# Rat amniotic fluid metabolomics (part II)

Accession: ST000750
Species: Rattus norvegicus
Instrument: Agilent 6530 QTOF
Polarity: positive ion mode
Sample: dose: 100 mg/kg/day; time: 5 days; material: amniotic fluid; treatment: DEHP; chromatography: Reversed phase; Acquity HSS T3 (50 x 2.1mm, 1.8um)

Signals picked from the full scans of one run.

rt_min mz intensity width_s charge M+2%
18.42 136.043 1.9e3 5 - -
18.46 437.196 4.9e3 5 1 -
18.46 291.112 2.3e3 8 - -
18.47 923.013 1.8e3 239 - -
18.48 129.027 3.3e3 27 - -
18.48 156.991 2.3e3 21 - -
18.51 140.994 3.6e3 4 - -
18.51 273.141 2.6e3 5 - -
18.51 554.247 2.4e3 8 1 -
18.51 140.963 2.3e3 4 - -
18.53 156.993 2.2e3 4 - -
18.56 200.025 2.8e3 497 - -
18.58 290.212 2.0e3 5 - -
18.62 519.330 2.3e3 5 1 -
18.65 256.131 8.5e3 5 1 -
18.65 419.242 4.0e3 5 1 -
18.65 234.150 2.5e3 6 - -
18.65 221.151 2.3e3 7 - -
18.66 152.947 1.8e3 46 - -
18.67 311.216 2.4e3 10 - -
18.68 583.254 2.3e3 5 - -
18.69 228.196 4.4e3 7 - -
18.69 304.300 3.4e3 6 1 -
18.70 194.118 3.6e3 135 - -
18.71 143.031 2.5e3 56 - -
18.72 129.026 3.0e3 15 - -
18.72 140.963 2.6e3 4 - -
18.72 156.990 2.5e3 68 - -
18.72 173.975 2.0e3 9 - -
18.74 241.177 2.9e3 4 - -
18.78 315.157 2.9e3 6 - -
18.79 140.994 4.4e3 28 - -
18.80 173.972 1.9e3 17 - -
18.82 140.962 2.3e3 3 - -
18.85 333.242 4.8e3 5 1 -
18.86 310.236 1.0e4 7 - -
18.86 167.138 1.8e3 3 - -
18.86 95.086 1.8e3 5 - -
18.87 135.117 9.6e3 5 1 -
18.87 153.591 8.2e3 5 2 -
18.87 153.127 7.7e3 5 - -
18.87 97.985 6.2e3 2 - -
18.87 174.104 3.8e3 5 2 -
18.87 151.148 2.0e3 5 - -
18.87 278.209 7.2e3 6 - -
18.87 145.087 3.3e3 4 - -
18.87 246.175 2.4e3 4 2 -
18.87 124.073 2.1e3 5 - -
18.88 256.229 4.4e3 7 1 -
18.88 265.165 3.5e3 5 - -
18.90 139.970 2.2e3 13 - -
18.92 252.129 3.0e3 9 - -
18.93 461.326 2.4e3 5 1 -
18.94 479.337 7.1e3 5 1 -
18.94 581.299 6.6e3 5 1 -
18.94 142.967 4.9e3 5 - -
18.94 319.198 3.5e3 3 - -
18.95 140.962 2.4e3 10 - -
18.97 265.179 4.3e3 6 1 -
18.97 315.158 2.3e3 6 1 -
18.97 96.962 4.3e3 599 - -
18.97 466.318 1.8e3 5 - -
19.02 347.183 2.2e3 6 1 -
19.02 273.147 2.8e3 6 - -
19.05 349.181 1.8e3 3 - -
19.07 365.278 3.7e3 6 - -
19.07 503.335 2.1e3 4 - -
19.07 630.193 1.8e3 4 1 -
19.07 140.991 4.6e3 5 - -
19.07 243.136 2.2e3 13 - -
19.07 289.178 1.9e3 5 - -
19.07 173.975 1.9e3 4 - -
19.08 343.296 5.9e3 5 1 -
19.12 174.105 3.1e3 7 - -
19.12 167.135 2.0e3 3 - -
19.12 95.085 1.8e3 5 - -
19.12 135.117 9.6e3 5 1 -
19.12 153.591 8.8e3 5 - -
19.12 153.127 7.5e3 5 - -
19.12 246.175 2.7e3 3 - -
19.12 121.097 2.6e3 6 - -
19.12 124.073 1.9e3 4 - -
19.12 149.131 1.9e3 4 - -
19.13 97.983 5.0e3 3 - -
19.13 145.087 3.6e3 6 - -
19.13 244.227 2.3e3 5 - -
19.13 151.147 1.8e3 5 - -
19.16 173.971 2.1e3 5 - -
19.17 113.964 4.9e3 533 - -
19.18 253.174 2.0e3 22 - -
19.19 297.171 2.9e3 5 - -
19.21 233.190 3.5e3 12 - -
19.22 142.031 2.6e3 4 - -
19.24 299.163 5.3e3 5 1 -
19.27 143.029 2.4e3 4 - -
19.29 139.969 2.1e3 9 - -
19.32 337.234 1.9e3 35 - -
19.36 173.974 1.8e3 12 - -
19.37 293.209 6.6e3 5 - -
19.38 309.207 8.4e3 5 1 13
19.38 194.594 2.8e3 4 - -
19.38 235.167 2.3e3 7 - -
19.42 128.987 8.2e3 513 - -
19.42 140.962 2.3e3 3 - -
19.42 152.948 2.1e3 62 - -
19.42 112.987 1.9e3 22 - -
19.44 512.338 2.2e3 4 1 -
19.44 275.646 1.9e3 5 - -
19.47 143.031 2.4e3 36 - -
19.48 298.275 1.9e3 4 - -
19.49 139.971 2.1e3 13 - -
19.49 726.590 1.9e3 6 - -
19.50 140.994 5.1e3 27 - -
19.51 726.784 2.3e3 4 - -
19.51 726.989 1.9e3 6 - -
19.52 274.184 3.7e3 6 - -
19.53 251.200 8.2e3 5 1 -
19.53 267.192 3.3e3 10 - -
19.54 606.329 8.2e3 6 1 13
19.54 289.177 4.8e3 5 1 -
19.55 606.333 8.8e3 4 1 12
19.56 597.329 2.2e3 4 - -
19.57 293.208 6.1e3 6 1 -
19.58 325.202 3.5e3 5 - -
19.59 583.257 3.3e3 6 1 12
19.59 319.224 2.0e3 41 - -
19.62 277.182 3.2e3 6 1 -
19.62 393.160 3.2e3 4 - -
19.62 194.594 2.6e3 5 - -
19.62 332.330 2.5e3 5 - -
19.63 178.581 3.0e3 4 - -
19.64 185.588 4.8e3 5 2 -
19.66 501.320 3.4e3 5 - -
19.67 479.337 3.3e3 6 1 -
19.68 129.027 3.4e3 71 - -
19.69 249.183 2.0e3 10 - -
19.70 380.331 2.9e3 5 - -
19.70 156.989 2.5e3 8 - -
19.71 325.200 4.6e3 3 1 -
19.72 178.092 6.7e3 4 - -
19.72 221.152 1.8e3 6 - -
19.73 349.061 3.3e3 4 1 -
19.74 258.278 3.7e3 7 - -
19.75 258.281 2.5e3 5 - -
19.77 139.972 2.2e3 17 - -
19.78 140.962 2.7e3 8 - -
19.78 539.111 2.1e3 12 1 56
19.79 186.986 5.9e3 171 - -
19.80 319.223 2.2e3 7 - -
19.80 333.174 2.0e3 5 - -
19.82 156.991 2.2e3 11 - -
19.82 159.072 2.3e3 3 - -
19.83 363.150 4.6e3 4 1 -
19.83 358.171 3.8e3 5 - -
19.84 317.146 3.0e3 5 1 -
19.84 57.070 2.2e3 5 - -
19.84 296.222 2.1e3 6 - -
19.86 257.109 3.5e3 5 - -
19.87 299.122 4.5e3 3 - -
19.87 211.101 2.8e3 5 - -
19.87 797.486 2.3e3 4 1 -
19.87 298.134 2.0e3 7 - -
19.87 301.180 9.2e3 7 2 -
19.87 613.286 1.9e3 5 - -
19.88 463.343 7.4e3 5 1 -
19.88 691.445 6.6e3 4 1 -
19.88 445.332 6.6e3 4 1 -
19.88 519.310 3.8e3 6 1 -
19.88 379.248 1.8e3 5 - -
19.89 597.331 9.4e3 6 1 19
19.89 520.839 6.8e3 5 2 -
19.89 624.316 4.7e3 5 1 -
19.89 961.697 4.3e3 3 1 24
19.89 622.304 4.2e3 6 - -
19.89 612.293 3.6e3 5 - -
19.89 526.409 3.1e3 4 - -
19.89 512.399 2.7e3 4 1 -
19.89 774.490 2.7e3 3 2 -
19.89 522.324 2.4e3 4 3 -
19.89 626.302 2.2e3 5 1 -
19.89 581.281 2.1e3 6 - -
19.89 321.693 2.1e3 5 - -
19.89 805.473 1.8e3 3 2 -
19.90 565.804 3.4e3 5 - -
19.90 335.223 2.9e3 8 - -
19.90 561.290 2.6e3 5 1 39
19.90 569.298 2.6e3 5 - -
19.90 740.497 2.4e3 4 2 -
19.90 280.667 2.0e3 5 - -
19.90 596.302 2.0e3 5 - -
19.91 319.217 2.7e3 4 - -
19.92 281.190 1.9e3 4 - -
19.93 140.068 2.6e3 37 - -
19.93 249.179 2.0e3 10 - -
19.94 321.239 2.1e3 3 - -
19.95 140.962 2.6e3 14 - -
19.96 139.973 2.0e3 20 - -
19.97 142.972 4.7e3 14 - -
19.99 381.263 2.4e3 3 - -
20.00 332.331 4.1e3 6 1 -
